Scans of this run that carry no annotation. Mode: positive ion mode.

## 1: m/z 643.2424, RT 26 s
{330.106 / 16 | 423.149 / 124 | 424.151 / 34 | 463.171 / 36 | 481.196 / 39 | 640.248 / 16 | 643.242 / 999}

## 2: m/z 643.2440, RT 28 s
{257.012 / 22 | 330.107 / 48 | 366.168 / 20 | 377.112 / 20 | 423.147 / 77 | 463.181 / 61 | 481.197 / 21 | 643.243 / 999}

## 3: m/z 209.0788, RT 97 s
{105.035 / 74 | 115.055 / 40 | 116.051 / 115 | 134.059 / 199 | 144.043 / 163 | 148.041 / 92 | 162.056 / 999 | 163.058 / 206 | 174.982 / 61 | 176.979 / 49}

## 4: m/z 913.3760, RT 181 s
{85.028 / 81 | 97.027 / 216 | 127.038 / 77 | 143.070 / 999 | 145.049 / 119 | 163.061 / 94 | 185.080 / 280 | 203.092 / 632 | 221.101 / 355 | 383.154 / 101}

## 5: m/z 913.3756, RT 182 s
{97.029 / 307 | 113.060 / 122 | 143.070 / 999 | 144.074 / 119 | 185.081 / 329 | 203.092 / 519 | 221.103 / 455 | 222.107 / 125 | 243.117 / 72 | 383.156 / 148}

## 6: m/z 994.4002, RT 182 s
{143.071 / 999 | 145.050 / 152 | 185.081 / 130 | 203.092 / 428 | 221.102 / 394 | 279.141 / 74 | 325.113 / 114 | 383.154 / 123 | 384.156 / 74 | 441.191 / 90}

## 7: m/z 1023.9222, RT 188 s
{85.028 / 87 | 143.070 / 999 | 185.081 / 313 | 203.091 / 622 | 204.092 / 115 | 221.102 / 713 | 222.107 / 91 | 279.143 / 149 | 383.156 / 187 | 441.197 / 95}

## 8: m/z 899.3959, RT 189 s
{85.029 / 91 | 101.061 / 77 | 143.070 / 999 | 161.082 / 260 | 179.093 / 58 | 185.081 / 240 | 203.092 / 227 | 221.101 / 214 | 243.122 / 80 | 279.146 / 131}

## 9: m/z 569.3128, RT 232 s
{209.076 / 62 | 267.119 / 69 | 267.159 / 465 | 268.164 / 54 | 285.133 / 70 | 309.132 / 69 | 309.165 / 55 | 323.149 / 123 | 329.156 / 82 | 569.314 / 999}

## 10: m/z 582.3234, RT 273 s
{137.056 / 86 | 181.083 / 123 | 209.079 / 133 | 267.120 / 113 | 279.121 / 100 | 295.150 / 119 | 311.145 / 107 | 323.147 / 170 | 579.311 / 102 | 582.322 / 999}

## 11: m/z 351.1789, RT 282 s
{123.080 / 634 | 163.074 / 443 | 179.067 / 552 | 223.093 / 761 | 237.112 / 559 | 277.141 / 525 | 291.161 / 634 | 293.144 / 733 | 293.171 / 604 | 349.189 / 999}

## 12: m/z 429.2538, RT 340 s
{95.084 / 31 | 121.098 / 38 | 123.040 / 81 | 123.081 / 26 | 139.073 / 27 | 177.088 / 26 | 179.101 / 25 | 209.074 / 38 | 355.256 / 26 | 429.253 / 999}

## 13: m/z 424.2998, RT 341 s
{107.084 / 102 | 123.039 / 127 | 181.080 / 90 | 193.081 / 113 | 209.076 / 84 | 213.159 / 122 | 355.258 / 999 | 356.262 / 99 | 371.250 / 246 | 373.267 / 113}

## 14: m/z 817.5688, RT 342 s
{337.248 / 45 | 355.258 / 999 | 356.261 / 255 | 373.268 / 546 | 374.272 / 140}

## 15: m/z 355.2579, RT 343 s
{105.069 / 263 | 107.084 / 401 | 119.084 / 342 | 133.100 / 481 | 145.098 / 235 | 159.114 / 477 | 211.146 / 243 | 213.160 / 319 | 261.183 / 235 | 355.259 / 999}

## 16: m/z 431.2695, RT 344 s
{97.062 / 110 | 123.038 / 128 | 123.079 / 155 | 151.075 / 118 | 169.085 / 104 | 173.076 / 150 | 197.073 / 131 | 255.120 / 108 | 429.257 / 379 | 431.270 / 999}

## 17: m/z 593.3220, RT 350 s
{180.100 / 999 | 181.103 / 116 | 195.096 / 47 | 197.074 / 52 | 303.166 / 515 | 304.170 / 165 | 323.140 / 58 | 343.162 / 111 | 344.168 / 68 | 468.246 / 96}

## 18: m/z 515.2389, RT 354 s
{123.040 / 999 | 123.079 / 314 | 137.056 / 237 | 181.081 / 333 | 193.082 / 275 | 197.076 / 339 | 209.076 / 303 | 237.107 / 317 | 255.117 / 219 | 267.119 / 234}

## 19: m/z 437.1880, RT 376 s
{111.080 / 58 | 123.077 / 73 | 177.086 / 101 | 209.076 / 72 | 237.105 / 72 | 249.107 / 72 | 267.118 / 101 | 277.133 / 50 | 435.266 / 65 | 437.188 / 999}

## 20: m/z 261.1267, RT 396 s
{97.064 / 84 | 101.060 / 65 | 109.066 / 72 | 111.081 / 116 | 123.076 / 78 | 133.099 / 74 | 144.094 / 62 | 171.030 / 89 | 259.116 / 151 | 261.127 / 999}

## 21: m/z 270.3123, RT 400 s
{93.069 / 22 | 95.084 / 16 | 102.127 / 54 | 121.099 / 21 | 123.079 / 24 | 139.004 / 17 | 184.204 / 32 | 186.220 / 346 | 187.222 / 42 | 270.312 / 999}

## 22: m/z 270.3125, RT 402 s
{102.127 / 22 | 109.065 / 14 | 184.205 / 37 | 186.219 / 341 | 187.222 / 60 | 270.313 / 999}

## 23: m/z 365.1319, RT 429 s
{111.079 / 135 | 121.100 / 140 | 123.039 / 135 | 123.079 / 99 | 175.025 / 125 | 179.068 / 120 | 181.084 / 115 | 209.078 / 126 | 235.129 / 113 | 365.132 / 999}

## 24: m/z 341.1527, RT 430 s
{95.086 / 81 | 105.032 / 999 | 109.101 / 99 | 123.080 / 126 | 137.093 / 102 | 163.072 / 649 | 181.081 / 139 | 183.065 / 109 | 209.076 / 280 | 339.144 / 82}

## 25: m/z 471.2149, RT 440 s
{97.065 / 372 | 123.041 / 581 | 123.079 / 920 | 179.102 / 405 | 181.081 / 999 | 209.075 / 700 | 223.093 / 540 | 237.106 / 542 | 267.119 / 384 | 281.131 / 488}

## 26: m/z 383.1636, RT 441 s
{97.065 / 543 | 123.041 / 914 | 123.080 / 827 | 135.077 / 559 | 179.065 / 662 | 195.098 / 601 | 197.079 / 562 | 209.077 / 859 | 255.118 / 718 | 381.184 / 999}

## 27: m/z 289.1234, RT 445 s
{97.063 / 104 | 109.099 / 71 | 113.061 / 78 | 123.078 / 108 | 135.081 / 107 | 157.017 / 113 | 159.116 / 65 | 167.105 / 71 | 169.085 / 99 | 289.124 / 999}

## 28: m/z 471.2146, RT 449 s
{97.064 / 879 | 123.040 / 845 | 181.083 / 671 | 193.082 / 424 | 195.098 / 500 | 209.076 / 999 | 223.091 / 360 | 235.127 / 385 | 237.107 / 363 | 267.118 / 703}

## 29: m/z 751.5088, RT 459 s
{123.041 / 52 | 123.078 / 25 | 137.056 / 29 | 181.084 / 35 | 195.099 / 43 | 197.077 / 44 | 211.088 / 24 | 237.105 / 29 | 255.119 / 25 | 751.510 / 999}

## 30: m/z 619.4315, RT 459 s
{123.039 / 33 | 393.966 / 69 | 413.973 / 40 | 415.971 / 44 | 455.982 / 65 | 475.985 / 52 | 477.985 / 120 | 540.001 / 287 | 558.011 / 77 | 619.432 / 999}

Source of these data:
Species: Homo sapiens
MS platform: maXis
Material: feces (swab extract)
Method: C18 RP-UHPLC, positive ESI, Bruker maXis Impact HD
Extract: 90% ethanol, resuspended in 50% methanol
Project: feeding study
MassIVE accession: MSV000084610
